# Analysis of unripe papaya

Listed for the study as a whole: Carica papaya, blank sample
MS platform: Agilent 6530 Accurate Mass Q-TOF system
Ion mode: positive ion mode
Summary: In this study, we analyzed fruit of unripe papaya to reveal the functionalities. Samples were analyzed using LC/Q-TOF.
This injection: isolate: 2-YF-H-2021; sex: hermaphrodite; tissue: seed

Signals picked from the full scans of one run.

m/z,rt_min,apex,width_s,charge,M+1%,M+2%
263.113,24.29,1.2e3,5,-,-,-
123.043,24.29,3.6e3,7,-,-,-
323.078,24.29,1.6e3,6,-,-,-
57.034,24.29,1.2e3,6,-,-,-
279.079,24.30,1.5e3,7,-,-,-
256.152,24.31,3.6e3,7,-,-,-
168.051,24.32,2.4e3,5,-,-,-
198.939,24.33,1.3e3,9,-,-,-
263.115,24.34,1.3e3,2,-,-,-
152.035,24.37,1.3e3,12,-,-,-
223.168,24.39,1.2e3,2,-,-,-
111.009,24.39,1.7e3,30,-,-,-
223.172,24.40,1.3e3,2,-,-,-
182.967,24.46,1.2e3,4,-,-,-
199.178,24.47,2.8e3,5,-,-,-
171.146,24.50,1.2e3,14,-,-,-
182.967,24.53,1.4e3,2,-,-,-
107.070,24.61,1.3e3,7,-,-,-
229.199,24.62,1.5e3,4,-,-,-
250.179,24.64,1.3e3,2,-,-,-
182.970,24.64,1.2e3,1,-,-,-
250.175,24.65,1.7e3,2,-,-,-
223.986,24.66,1.9e3,19,-,-,-
225.192,24.68,1.7e3,2,-,-,-
152.036,24.68,1.2e3,17,-,-,-
270.170,24.70,1.7e3,6,-,-,-
229.196,24.70,2.9e3,4,-,-,-
250.178,24.71,1.7e3,3,-,-,-
262.111,24.75,1.4e3,11,-,-,-
182.968,24.75,1.4e3,3,-,-,-
250.175,24.78,2.7e3,14,-,-,-
193.153,24.79,1.5e3,13,-,-,-
266.149,24.80,1.7e3,10,-,-,-
182.968,24.81,1.2e3,4,-,-,-
301.282,24.81,2.8e3,5,-,-,-
152.036,24.84,1.2e3,5,-,-,-
198.938,24.88,1.2e3,21,-,-,-
193.148,24.91,1.4e3,6,-,-,-
182.964,24.93,1.5e3,2,-,-,-
262.110,24.93,1.2e3,5,-,-,-
277.086,24.97,1.5e3,3,-,-,-
229.199,24.97,1.4e3,2,-,-,-
223.987,24.98,2.1e3,11,-,-,-
254.137,24.99,1.8e3,7,-,-,-
158.970,25.02,1.3e3,3,-,-,-
115.075,25.03,1.3e3,11,-,-,-
182.966,25.05,1.2e3,2,-,-,-
290.267,25.06,1.6e3,4,-,-,-
270.170,25.07,1.6e3,12,-,-,-
240.129,25.07,1.8e3,14,-,-,-
277.083,25.07,1.5e3,12,-,-,-
128.023,25.08,1.3e3,67,-,-,-
111.009,25.11,1.9e3,58,-,-,-
277.079,25.11,1.3e3,5,-,-,-
152.036,25.11,1.2e3,9,-,-,-
143.000,25.12,2.1e3,75,-,-,-
181.121,25.13,1.4e3,7,-,-,-
112.006,25.15,2.0e3,112,-,-,-
182.968,25.15,1.3e3,5,-,-,-
223.987,25.16,1.9e3,3,-,-,-
198.937,25.17,1.3e3,5,-,-,-
171.147,25.19,1.4e3,19,-,-,-
922.010,25.23,1.3e3,11,-,-,-
223.988,25.24,1.8e3,8,-,-,-
270.170,25.24,1.4e3,3,-,-,-
182.972,25.25,1.3e3,3,-,-,-
228.194,25.25,3.1e3,21,-,-,-
249.206,25.27,1.4e3,4,-,-,-
240.130,25.29,1.9e3,17,-,-,-
164.078,25.29,1.5e3,18,-,-,-
404.206,25.30,1.3e3,4,-,-,-
387.180,25.30,3.5e3,5,-,-,-
168.049,25.30,2.9e3,17,-,-,-
159.157,25.32,1.2e3,2,-,-,-
205.143,25.34,1.4e3,8,-,-,-
224.063,25.34,1.3e3,6,-,-,-
268.150,25.34,1.2e3,2,-,-,-
259.092,25.37,1.4e3,5,-,-,-
268.152,25.38,1.4e3,4,-,-,-
152.036,25.39,1.3e3,11,-,-,-
198.939,25.39,1.3e3,21,-,-,-
182.965,25.44,1.2e3,5,-,-,-
223.987,25.46,1.8e3,9,-,-,-
112.006,25.48,1.8e3,28,-,-,-
250.207,25.49,1.5e3,3,-,-,-
489.329,25.51,1.6e3,6,1,44,-
184.132,25.52,2.4e3,7,-,-,-
152.036,25.53,1.3e3,18,-,-,-
205.143,25.53,1.6e3,7,-,-,-
270.169,25.54,1.3e3,16,-,-,-
270.173,25.56,1.3e3,2,-,-,-
125.985,25.56,3.6e3,96,-,-,-
223.987,25.58,1.8e3,3,-,-,-
277.084,25.59,1.3e3,7,-,-,-
168.048,25.59,2.4e3,6,-,-,-
240.128,25.59,1.5e3,2,-,-,-
270.167,25.61,1.2e3,2,-,-,-
240.131,25.63,1.5e3,13,-,-,-
237.115,25.64,1.5e3,3,-,-,-
200.236,25.64,2.0e3,5,-,-,-
270.169,25.64,1.2e3,2,-,-,-
200.239,25.65,1.4e3,3,-,-,-
205.140,25.65,1.3e3,4,-,-,-
182.969,25.65,1.2e3,15,-,-,-
228.197,25.66,2.0e3,3,-,-,-
237.111,25.66,1.6e3,14,-,-,-
158.971,25.66,1.3e3,1,-,-,-
158.155,25.66,1.6e3,3,-,-,-
288.291,25.66,1.9e3,3,-,-,-
302.266,25.67,1.5e3,2,-,-,-
223.988,25.68,1.7e3,17,-,-,-
168.049,25.69,2.6e3,38,-,-,-
171.147,25.69,1.2e3,19,-,-,-
267.196,25.70,2.7e3,2,-,-,-
302.269,25.70,1.6e3,2,-,-,-
117.091,25.70,1.5e3,20,-,-,-
205.143,25.71,1.3e3,8,-,-,-
267.194,25.73,3.0e3,7,1,25,-
171.146,25.79,1.3e3,8,-,-,-
270.167,25.81,1.3e3,4,-,-,-
112.006,25.82,1.9e3,25,-,-,-
205.144,25.83,1.2e3,3,-,-,-
277.080,25.83,1.3e3,2,-,-,-
255.938,25.83,1.2e3,11,-,-,-
258.241,25.85,2.9e3,5,-,-,-
240.132,25.85,1.2e3,4,-,-,-
198.938,25.85,1.3e3,16,-,-,-
182.967,25.86,1.5e3,5,-,-,-
171.148,25.88,1.2e3,3,-,-,-
387.178,25.89,1.8e3,5,-,-,-
107.070,25.91,1.3e3,25,-,-,-
228.194,25.95,1.9e3,8,-,-,-
237.111,25.95,1.3e3,8,-,-,-
223.987,25.98,1.8e3,13,-,-,-
225.192,25.99,2.4e3,6,-,-,-
171.147,25.99,1.2e3,4,-,-,-
225.145,25.99,1.2e3,5,-,-,-
316.282,26.02,1.4e3,3,-,-,-
158.151,26.04,1.2e3,7,-,-,-
205.142,26.04,1.2e3,8,-,-,-
171.146,26.08,1.2e3,9,-,-,-
223.986,26.08,1.8e3,10,-,-,-
128.023,26.10,1.2e3,5,-,-,-
205.077,26.11,1.4e3,6,-,-,-
129.053,26.11,1.7e3,6,-,-,-
420.225,26.12,2.3e3,6,-,-,-
182.062,26.12,2.3e3,7,-,-,-
370.170,26.12,1.2e3,6,-,-,-
494.252,26.12,1.2e3,4,-,-,-
790.371,26.13,1.6e3,4,-,-,-
147.064,26.13,2.0e3,6,-,-,-
430.202,26.13,1.9e3,7,-,-,-
455.151,26.13,1.6e3,5,-,-,-
427.134,26.14,2.6e3,6,-,-,-
390.185,26.14,1.5e3,3,-,-,-
268.124,26.15,2.0e3,2,-,-,-
59.057,26.15,1.2e3,5,-,-,-
228.193,26.21,1.4e3,5,-,-,-
117.090,26.22,1.2e3,3,-,-,-
219.174,26.25,1.8e3,3,-,-,-
513.241,26.25,1.2e3,5,-,-,-
205.142,26.26,1.4e3,8,-,-,-
425.132,26.26,3.1e3,5,1,32,-
409.159,26.27,3.1e3,5,1,35,-
204.136,26.29,2.7e3,6,-,-,-
270.167,26.30,1.2e3,2,-,-,-
198.938,26.32,1.2e3,4,-,-,-
121.051,26.32,3.4e3,1,-,-,-
240.131,26.32,1.2e3,7,-,-,-
172.166,26.32,1.8e3,5,-,-,-
261.108,26.33,3.2e3,6,-,-,-
117.091,26.35,1.2e3,10,-,-,-
112.006,26.37,2.0e3,27,-,-,-
141.957,26.37,3.3e3,110,-,-,-
168.049,26.37,2.4e3,14,-,-,-
223.988,26.39,2.0e3,7,-,-,-
114.091,26.39,1.2e3,15,-,-,-
84.959,26.40,2.7e3,104,-,-,-
59.051,26.42,1.4e3,11,-,-,-
228.268,26.44,2.7e3,5,1,20,-
223.989,26.44,1.9e3,6,-,-,-
205.140,26.47,1.3e3,7,-,-,-
228.194,26.47,1.7e3,16,-,-,-
240.131,26.47,1.2e3,2,-,-,-
371.325,26.49,2.8e3,5,-,-,-
240.128,26.54,1.2e3,1,-,-,-
230.244,26.55,2.5e3,2,-,-,-
410.160,26.57,1.4e3,4,-,-,-
579.288,26.58,1.4e3,6,1,43,-
418.219,26.59,3.4e3,4,1,27,-
228.193,26.62,1.8e3,18,-,-,-
143.000,26.65,2.0e3,109,-,-,-
261.107,26.65,3.4e3,130,-,-,-
270.169,26.66,1.3e3,3,-,-,-
240.130,26.67,1.3e3,13,-,-,-
228.191,26.68,1.5e3,4,-,-,-
128.022,26.68,1.4e3,4,-,-,-
111.009,26.69,1.8e3,34,-,-,-
117.090,26.70,1.3e3,42,-,-,-
265.102,26.71,1.3e3,6,-,-,-
